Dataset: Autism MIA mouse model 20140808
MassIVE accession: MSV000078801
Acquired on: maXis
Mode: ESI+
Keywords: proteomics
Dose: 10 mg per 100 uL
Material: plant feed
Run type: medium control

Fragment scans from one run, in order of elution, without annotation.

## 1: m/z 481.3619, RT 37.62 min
major [>33%] at m/z 129.991; 159.114; 185.134; 189.117; 229.198; 230.165; 257.185; 269.220; 303.303; 319.190; 376.262; 440.130; 466.337; 474.382; 479.274; 479.295; 479.717; 481.363.

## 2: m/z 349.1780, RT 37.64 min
major [>33%] at m/z 349.182.
moderate [8-33%] at m/z 173.138; 181.073; 218.154; 224.089; 230.144; 230.893; 259.153; 261.222; 289.207; 308.217; 310.221; 315.283; 332.281; 341.701; 346.267; 347.219; 347.263.

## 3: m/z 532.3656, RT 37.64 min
major [>33%] at m/z 136.062; 532.373.
moderate [8-33%] at m/z 104.108; 119.037; 145.972; 146.986; 203.127; 311.038; 339.279; 345.265; 358.321; 473.298; 474.321; 490.294; 521.793; 528.827; 530.340; 530.371.

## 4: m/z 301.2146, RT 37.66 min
major [>33%] at m/z 80.008; 91.059; 107.084; 115.058; 121.107; 131.084; 141.127; 148.082; 169.103; 176.116; 185.134; 189.128; 209.130; 232.176; 258.098; 299.199; 299.223; 301.214.

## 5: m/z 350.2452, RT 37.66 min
major [>33%] at m/z 350.246.
moderate [8-33%] at m/z 133.107; 159.118; 179.098; 199.131; 207.067; 223.096; 261.222; 262.233; 265.178; 269.180; 280.786; 282.154; 337.139; 348.106; 348.208; 348.264; 348.310.

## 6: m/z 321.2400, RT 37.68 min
major [>33%] at m/z 319.221; 321.240.
minor [<8%] at m/z 117.066; 121.107; 137.055; 139.110; 164.145; 165.087; 179.114; 180.201; 245.045; 250.121; 261.261; 275.155; 293.113; 303.230; 318.207; 319.105.

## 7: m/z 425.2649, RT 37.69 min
major [>33%] at m/z 425.266.
moderate [8-33%] at m/z 173.078; 177.168; 229.158; 301.066; 302.144; 308.907; 323.197; 324.213; 329.257; 365.183; 381.310; 422.214; 423.256; 423.292; 423.361.
minor [<8%] at m/z 217.147; 219.127.

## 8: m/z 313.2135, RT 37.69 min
major [>33%] at m/z 313.213.
moderate [8-33%] at m/z 145.101; 160.857; 170.996; 196.111; 199.112; 213.159; 218.838; 255.188; 268.277; 270.153; 275.241; 276.080; 277.831; 293.239; 300.152; 311.185; 311.255.

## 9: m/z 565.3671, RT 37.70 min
major [>33%] at m/z 562.372; 563.400; 565.374.
moderate [8-33%] at m/z 184.072; 188.093; 195.057; 204.065; 214.153; 226.947; 227.262; 229.122; 277.171; 482.355; 507.316; 533.833; 544.344; 562.404; 563.335.

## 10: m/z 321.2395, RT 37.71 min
major [>33%] at m/z 321.240.
moderate [8-33%] at m/z 319.226.
minor [<8%] at m/z 77.064; 131.086; 134.091; 173.130; 175.965; 184.888; 193.016; 209.090; 215.025; 222.185; 240.243; 247.098; 266.829; 279.145; 297.183; 306.161.

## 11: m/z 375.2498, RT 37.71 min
major [>33%] at m/z 375.251.
minor [<8%] at m/z 91.055; 99.967; 135.118; 145.115; 233.083; 252.097; 272.210; 282.147; 290.090; 300.294; 307.247; 309.168; 333.192; 335.312; 373.113; 373.277; 373.324.

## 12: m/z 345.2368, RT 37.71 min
major [>33%] at m/z 226.142; 330.206; 343.220.
moderate [8-33%] at m/z 61.013; 133.109; 156.976; 165.089; 167.024; 216.169; 218.177; 225.073; 244.112; 249.175; 252.037; 304.229; 307.202; 343.144; 343.173.

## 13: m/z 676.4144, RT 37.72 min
major [>33%] at m/z 676.413.
moderate [8-33%] at m/z 187.109; 208.136; 245.225; 247.157; 270.091; 281.129; 303.192; 322.189; 351.204; 352.192; 369.151; 376.327; 381.958; 469.318; 470.785; 477.276; 673.421.

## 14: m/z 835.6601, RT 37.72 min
major [>33%] at m/z 173.078; 184.073; 534.383; 652.600; 653.472; 835.662.
moderate [8-33%] at m/z 170.152; 173.096; 186.077; 240.147; 262.056; 386.227; 452.263; 532.371; 563.847; 652.464; 653.627; 832.525.

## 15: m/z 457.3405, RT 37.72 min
major [>33%] at m/z 120.967; 185.928; 239.183; 256.095; 301.204; 321.176; 345.208; 356.873; 387.138; 393.164; 396.389; 414.660; 439.366; 441.332; 443.273; 455.235; 455.322; 455.362.

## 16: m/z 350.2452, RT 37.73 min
major [>33%] at m/z 350.249.
moderate [8-33%] at m/z 77.912; 116.993; 141.064; 167.030; 179.076; 201.106; 203.131; 211.143; 223.098; 225.070; 281.149; 300.139; 333.282; 333.308; 336.150; 347.041; 348.245.

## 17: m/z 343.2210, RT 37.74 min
major [>33%] at m/z 343.220.
moderate [8-33%] at m/z 94.075; 112.025; 163.018; 199.064; 203.182; 218.080; 244.164; 249.222; 257.098; 264.259; 282.308; 327.221; 340.272; 341.209; 341.269; 341.315; 341.355.

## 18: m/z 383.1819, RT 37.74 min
major [>33%] at m/z 177.018; 195.132; 203.122; 205.051; 260.760; 261.114; 297.128; 314.107; 315.103; 315.177; 315.203; 316.136; 317.171; 340.191; 365.170; 381.139; 381.256; 383.181.

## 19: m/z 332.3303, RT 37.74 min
major [>33%] at m/z 332.332.
moderate [8-33%] at m/z 123.043; 133.073; 133.096; 135.044; 149.125; 165.056; 196.106; 207.222; 226.151; 231.915; 240.273; 243.239; 257.153; 301.294; 308.308; 313.245; 316.198.

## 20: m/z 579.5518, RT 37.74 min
major [>33%] at m/z 102.096; 104.112; 110.107; 133.981; 135.118; 211.056; 243.124; 298.311; 301.111; 301.215; 303.225; 368.314; 403.193; 472.677; 576.905; 577.286; 577.418; 579.555.

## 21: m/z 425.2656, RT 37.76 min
major [>33%] at m/z 425.267.
moderate [8-33%] at m/z 314.113.
minor [<8%] at m/z 97.069; 105.039; 168.057; 175.148; 179.143; 270.984; 275.852; 298.119; 324.324; 325.236; 339.685; 383.076; 385.066; 403.996; 407.169; 423.284.

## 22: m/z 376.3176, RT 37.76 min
major [>33%] at m/z 376.319.
moderate [8-33%] at m/z 184.075.
minor [<8%] at m/z 101.038; 105.074; 107.090; 118.086; 131.086; 167.014; 177.989; 183.110; 196.162; 286.349; 287.167; 309.173; 315.222; 332.303; 374.289; 374.381.

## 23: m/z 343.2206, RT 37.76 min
major [>33%] at m/z 341.205; 343.225.
moderate [8-33%] at m/z 100.073; 187.107; 192.072; 199.114; 232.167; 249.212; 279.228; 299.308; 314.944; 341.266; 341.351.
minor [<8%] at m/z 151.022; 182.094; 234.053.

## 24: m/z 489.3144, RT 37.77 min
major [>33%] at m/z 222.916; 425.263; 487.277; 487.357; 489.314.
moderate [8-33%] at m/z 240.918; 249.071; 254.001; 278.159; 302.216; 307.090; 347.223; 389.342; 433.255; 448.325; 471.306; 473.368; 486.324.

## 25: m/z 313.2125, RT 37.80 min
major [>33%] at m/z 268.264; 311.258; 313.212.
moderate [8-33%] at m/z 67.946; 90.991; 165.107; 182.919; 183.180; 206.204; 247.067; 251.163; 273.170; 311.210.

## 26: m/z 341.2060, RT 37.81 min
major [>33%] at m/z 341.203.
moderate [8-33%] at m/z 147.000; 153.169; 173.078; 174.011; 183.115; 217.074; 231.238; 252.761; 283.271; 300.204; 322.246; 323.211; 326.211; 328.161; 339.190; 339.253; 339.287.

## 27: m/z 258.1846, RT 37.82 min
major [>33%] at m/z 144.080; 162.095; 173.083; 174.091; 176.000; 185.080; 185.142; 186.129; 186.799; 188.104; 200.107; 205.046; 214.040; 215.131; 217.130; 228.135; 242.157; 258.186.

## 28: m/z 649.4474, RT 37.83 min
major [>33%] at m/z 649.451.
moderate [8-33%] at m/z 166.088; 172.122; 184.076; 203.176; 249.166; 307.192; 344.239; 345.228; 351.275; 559.395; 629.479; 633.281; 647.437; 647.477.
minor [<8%] at m/z 325.274; 340.199; 571.472.

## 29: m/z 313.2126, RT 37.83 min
major [>33%] at m/z 313.214.
moderate [8-33%] at m/z 54.929; 54.962; 125.066; 131.086; 285.139; 286.157; 297.286; 299.250; 311.210; 311.256.
minor [<8%] at m/z 51.028; 179.980; 234.988; 310.046.

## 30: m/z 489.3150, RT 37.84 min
major [>33%] at m/z 171.082; 193.107; 198.131; 211.091; 213.171; 281.076; 421.374; 449.277; 479.373; 486.291; 486.330; 487.200; 487.345; 487.410; 489.314.
moderate [8-33%] at m/z 136.035; 301.209; 424.363.

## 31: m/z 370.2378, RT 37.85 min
major [>33%] at m/z 148.072; 190.122; 367.212; 370.238.
moderate [8-33%] at m/z 125.079; 134.059; 135.123; 160.076; 161.114; 181.049; 181.122; 188.106; 227.098; 265.784; 352.278; 368.264; 368.330; 368.383.

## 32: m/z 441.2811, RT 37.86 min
major [>33%] at m/z 439.248; 441.283.
moderate [8-33%] at m/z 105.070; 140.116; 149.129; 177.157; 215.217; 219.159; 228.133; 285.107; 286.120; 327.192; 341.216; 351.099; 397.348; 423.363; 439.210; 439.287.

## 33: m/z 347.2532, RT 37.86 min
major [>33%] at m/z 225.070; 345.241; 347.257.
moderate [8-33%] at m/z 75.982; 112.086; 114.879; 137.025; 139.037; 151.025; 152.139; 173.083; 207.068; 207.162; 223.101; 307.209; 309.049; 309.252; 344.999.

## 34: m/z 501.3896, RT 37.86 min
major [>33%] at m/z 114.058; 130.064; 436.170; 454.240; 465.676; 499.234; 499.286; 499.320; 499.378; 501.386.
moderate [8-33%] at m/z 137.009; 267.171; 278.109; 350.161; 366.309; 401.008; 469.293; 499.335.

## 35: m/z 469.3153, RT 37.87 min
major [>33%] at m/z 469.316.
moderate [8-33%] at m/z 134.098; 151.150; 185.050; 188.069; 188.136; 191.081; 197.049; 295.310; 297.132; 320.912; 344.183; 377.211; 431.989; 448.274; 451.273; 467.297; 467.807.

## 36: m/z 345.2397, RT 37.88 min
major [>33%] at m/z 343.223; 345.240.
moderate [8-33%] at m/z 109.110; 139.037; 155.973; 173.856; 200.793; 207.079; 225.070; 244.158; 246.848; 261.251; 283.264; 301.760; 326.310; 327.318; 328.305; 343.281.

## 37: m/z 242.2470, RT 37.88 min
major [>33%] at m/z 242.248.
moderate [8-33%] at m/z 71.058; 102.976; 116.113; 126.968; 158.161; 158.983; 184.156; 186.186; 194.017; 199.109; 199.134; 214.121; 224.238; 225.261; 240.156.
minor [<8%] at m/z 140.882; 190.004.

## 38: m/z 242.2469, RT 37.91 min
major [>33%] at m/z 242.249.
moderate [8-33%] at m/z 70.935; 109.062; 173.117; 183.083; 183.118; 190.002; 190.979; 194.949; 197.113; 208.851.
minor [<8%] at m/z 102.098; 147.980; 171.116; 214.156.

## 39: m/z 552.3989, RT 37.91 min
major [>33%] at m/z 95.868; 184.073; 226.088; 253.093; 270.280; 275.201; 298.322; 300.293; 317.210; 326.225; 357.189; 403.244; 529.289; 532.456; 536.382; 550.328; 550.364; 550.630.

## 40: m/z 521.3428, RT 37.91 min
major [>33%] at m/z 137.059; 389.341; 390.343; 518.846; 519.314; 521.342.
moderate [8-33%] at m/z 155.085; 171.064; 184.075; 222.903; 242.086; 246.070; 312.228; 412.766; 518.436; 518.998; 519.359; 519.373.

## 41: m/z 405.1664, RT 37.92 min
major [>33%] at m/z 264.271; 403.281; 405.168.
moderate [8-33%] at m/z 122.068; 133.079; 147.123; 173.133; 184.880; 257.235; 262.249; 293.225; 311.233; 326.236; 337.237; 341.214; 343.225; 390.216; 402.295.

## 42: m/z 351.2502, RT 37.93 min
major [>33%] at m/z 130.113; 159.118; 165.163; 179.138; 223.102; 225.074; 257.098; 264.233; 285.226; 325.148; 331.301; 333.275; 349.194; 349.268; 349.295; 351.247.
moderate [8-33%] at m/z 77.914; 121.103.

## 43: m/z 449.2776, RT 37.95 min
major [>33%] at m/z 95.088; 107.005; 152.171; 204.124; 216.145; 325.267; 359.181; 373.185; 415.240; 423.274; 430.326; 431.265; 433.274; 435.390; 449.284.
moderate [8-33%] at m/z 122.096; 169.092; 315.190.

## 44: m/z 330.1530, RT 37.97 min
major [>33%] at m/z 139.135; 330.156.
moderate [8-33%] at m/z 92.058; 96.080; 138.127; 158.041; 161.119; 172.113; 173.080; 196.100; 237.229; 260.089; 300.166; 311.266; 312.288; 327.257; 328.211; 328.247.

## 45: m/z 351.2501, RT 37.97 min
major [>33%] at m/z 161.138; 165.169; 175.164; 265.198; 313.178; 331.314; 332.281; 349.182; 349.244; 349.273; 351.255.
moderate [8-33%] at m/z 109.102; 202.129; 216.096; 252.157; 293.133; 296.233; 336.290.

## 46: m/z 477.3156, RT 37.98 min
major [>33%] at m/z 115.090; 137.056; 156.077; 194.100; 195.981; 319.282; 341.212; 343.219; 413.263; 437.018; 438.345; 447.815; 448.273; 474.341; 475.292; 475.330; 475.402; 477.320.

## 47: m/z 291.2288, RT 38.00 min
major [>33%] at m/z 291.230.
moderate [8-33%] at m/z 110.003; 120.081; 160.093; 171.082; 174.097; 182.183; 201.115; 219.982; 224.140; 225.112; 234.738; 250.099; 267.096; 269.073; 271.071; 274.132; 289.131.

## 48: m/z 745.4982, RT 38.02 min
major [>33%] at m/z 343.221; 344.228.
moderate [8-33%] at m/z 184.072; 341.205; 345.230; 396.252.
minor [<8%] at m/z 140.153; 201.123; 335.876; 439.921; 489.295; 571.358; 632.525; 741.589; 742.575; 742.843; 743.450; 743.492.

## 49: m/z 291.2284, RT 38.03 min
major [>33%] at m/z 291.229.
moderate [8-33%] at m/z 135.127; 146.080; 165.074; 178.959; 192.083; 212.086; 224.000; 228.134; 229.140; 239.177; 258.185; 264.217; 266.037; 267.058; 276.156; 288.281; 289.204.

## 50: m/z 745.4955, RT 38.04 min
major [>33%] at m/z 343.221.
moderate [8-33%] at m/z 184.070; 341.207; 344.227; 345.231.
minor [<8%] at m/z 92.093; 191.133; 342.199; 386.242; 396.249; 425.256; 651.899; 724.954; 741.531; 745.498.

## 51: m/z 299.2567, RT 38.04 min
major [>33%] at m/z 121.109; 179.179; 253.251; 263.240; 281.250; 282.250; 297.178; 299.259.
moderate [8-33%] at m/z 95.092; 149.098; 156.147; 179.143; 197.149; 199.165; 225.186; 279.341; 284.209; 297.236.

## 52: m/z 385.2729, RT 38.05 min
major [>33%] at m/z 383.238; 385.276.
moderate [8-33%] at m/z 108.090; 115.051; 117.068; 139.180; 162.057; 177.022; 211.145; 216.181; 224.116; 289.179; 309.223; 325.209; 368.180; 382.405; 383.277; 383.347.

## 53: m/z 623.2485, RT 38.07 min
major [>33%] at m/z 321.238; 322.249; 623.244.
moderate [8-33%] at m/z 153.055; 267.138; 271.829; 325.209; 371.278; 440.784; 473.191; 499.215; 513.179; 529.217; 545.214; 546.219; 573.223; 605.234; 621.395.

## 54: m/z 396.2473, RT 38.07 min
major [>33%] at m/z 178.121; 267.118; 396.249.
moderate [8-33%] at m/z 86.101; 109.066; 121.063; 159.121; 167.148; 199.133; 202.061; 265.275; 270.892; 280.267; 296.298; 304.766; 355.180; 393.291; 394.292.

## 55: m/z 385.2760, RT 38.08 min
major [>33%] at m/z 185.131; 203.034; 383.257; 385.276.
moderate [8-33%] at m/z 93.067; 148.033; 159.113; 169.102; 182.110; 187.147; 267.180; 279.241; 280.232; 284.222; 308.102; 367.330; 382.397; 383.191.

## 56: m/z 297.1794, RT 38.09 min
major [>33%] at m/z 281.247; 297.179.
moderate [8-33%] at m/z 76.098; 123.080; 149.137; 155.140; 161.134; 165.069; 175.151; 179.140; 187.954; 198.105; 202.120; 207.176; 221.196; 245.224; 253.253; 255.182.

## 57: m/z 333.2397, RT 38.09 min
major [>33%] at m/z 333.239.
moderate [8-33%] at m/z 78.051; 91.054; 140.146; 151.108; 160.108; 169.991; 177.112; 199.887; 201.146; 209.032; 226.944; 228.096; 240.268; 265.133; 289.213; 331.188; 331.228.

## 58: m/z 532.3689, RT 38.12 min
major [>33%] at m/z 95.083; 112.044; 129.989; 178.119; 240.098; 254.119; 296.213; 301.853; 314.287; 425.259; 426.280; 437.330; 467.290; 473.303; 480.352; 529.354; 530.360; 532.377.

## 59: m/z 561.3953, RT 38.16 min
major [>33%] at m/z 561.398.
moderate [8-33%] at m/z 146.121; 162.136; 226.259; 314.199; 425.267; 526.853; 559.373; 559.385; 559.496.
minor [<8%] at m/z 184.081; 201.849; 211.198; 338.751; 359.112; 359.791; 558.307; 558.503.

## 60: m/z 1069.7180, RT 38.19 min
major [>33%] at m/z 407.276.
moderate [8-33%] at m/z 405.245; 406.244; 408.282.
minor [<8%] at m/z 338.941; 347.261; 409.283; 410.285; 685.431; 689.352; 985.797; 1067.668.

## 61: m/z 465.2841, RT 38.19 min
major [>33%] at m/z 147.079; 217.115; 389.240; 401.265; 463.299; 465.287.
moderate [8-33%] at m/z 104.933; 118.071; 161.107; 205.060; 214.855; 247.260; 347.164; 379.909; 422.125; 423.294; 425.019; 440.355.

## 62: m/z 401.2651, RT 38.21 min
major [>33%] at m/z 401.269.
moderate [8-33%] at m/z 105.072; 119.084; 173.130; 177.133; 239.236; 258.814; 296.301; 297.186; 297.302; 309.115; 321.244; 363.028; 370.459; 399.054; 399.146; 399.275; 399.300.

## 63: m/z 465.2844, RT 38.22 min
major [>33%] at m/z 174.089; 254.915; 267.158; 392.200; 401.265; 445.264; 462.208; 462.338; 463.298; 463.332.
moderate [8-33%] at m/z 146.980; 176.991; 261.180; 295.320; 337.193; 363.312; 375.198; 447.264.

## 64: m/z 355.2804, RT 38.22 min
major [>33%] at m/z 331.314; 355.281.
moderate [8-33%] at m/z 97.050; 230.102; 243.130; 283.234; 293.174; 295.218; 295.283; 308.898; 313.213; 314.231; 321.212; 334.107; 338.330; 342.212; 353.216; 353.265.

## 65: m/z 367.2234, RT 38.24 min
major [>33%] at m/z 297.174; 365.133; 367.226.
moderate [8-33%] at m/z 95.085; 98.006; 130.988; 145.103; 149.095; 176.108; 181.161; 240.181; 243.203; 279.228; 283.130; 325.335; 352.192; 352.319; 365.261.

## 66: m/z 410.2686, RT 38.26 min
major [>33%] at m/z 343.222; 407.277; 408.282.
moderate [8-33%] at m/z 108.046; 344.225; 347.253; 410.268.
minor [<8%] at m/z 139.131; 172.171; 175.145; 212.109; 243.196; 255.163; 348.260; 365.157; 375.191; 405.231; 407.381.

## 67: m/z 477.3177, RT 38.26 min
major [>33%] at m/z 343.222; 477.317.
moderate [8-33%] at m/z 107.088; 137.072; 139.006; 217.085; 249.090; 315.915; 321.878; 343.276; 344.224; 368.394; 377.199; 407.285; 475.261; 475.336; 475.385; 475.795.

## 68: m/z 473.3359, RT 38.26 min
major [>33%] at m/z 471.331; 473.339.
moderate [8-33%] at m/z 93.007; 119.080; 120.965; 137.060; 163.155; 227.136; 280.133; 316.138; 319.087; 332.071; 361.332; 365.164; 455.071; 459.251; 471.108; 471.285.

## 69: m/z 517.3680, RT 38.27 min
major [>33%] at m/z 389.346; 517.368.
moderate [8-33%] at m/z 136.109; 202.095; 202.131; 203.134; 226.115; 300.169; 327.188; 343.215; 344.211; 380.145; 381.278; 411.196; 500.356; 514.367; 514.490; 515.356.

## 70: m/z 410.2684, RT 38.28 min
major [>33%] at m/z 407.277; 408.282; 410.268.
moderate [8-33%] at m/z 108.047; 126.051; 343.223; 407.108.
minor [<8%] at m/z 66.007; 106.040; 148.075; 153.080; 157.182; 205.143; 227.178; 278.770; 310.204; 347.004; 348.252.

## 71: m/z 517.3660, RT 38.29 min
major [>33%] at m/z 517.370.
moderate [8-33%] at m/z 123.039; 137.060; 137.075; 219.103; 221.136; 249.765; 262.252; 307.299; 322.232; 347.200; 381.204; 389.354; 434.858; 477.327; 514.314; 515.282; 515.359.

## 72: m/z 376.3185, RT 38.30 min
major [>33%] at m/z 376.320.
moderate [8-33%] at m/z 343.224.
minor [<8%] at m/z 144.137; 213.020; 214.774; 262.123; 269.850; 282.221; 287.252; 306.140; 317.189; 332.299; 344.227; 357.245; 366.393; 371.378; 373.724; 374.311.

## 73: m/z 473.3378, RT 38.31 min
major [>33%] at m/z 471.345; 473.339.
moderate [8-33%] at m/z 111.044; 120.969; 155.023; 195.099; 196.095; 256.100; 257.102; 276.176; 280.236; 308.168; 342.245; 377.196; 433.350; 458.382; 470.325; 471.687.

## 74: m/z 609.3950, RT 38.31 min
major [>33%] at m/z 609.395.
moderate [8-33%] at m/z 105.070; 171.064; 203.122; 230.252; 238.197; 270.278; 304.197; 309.199; 409.790; 467.372; 576.380; 595.497; 606.418; 606.484; 607.401; 607.448; 607.492.
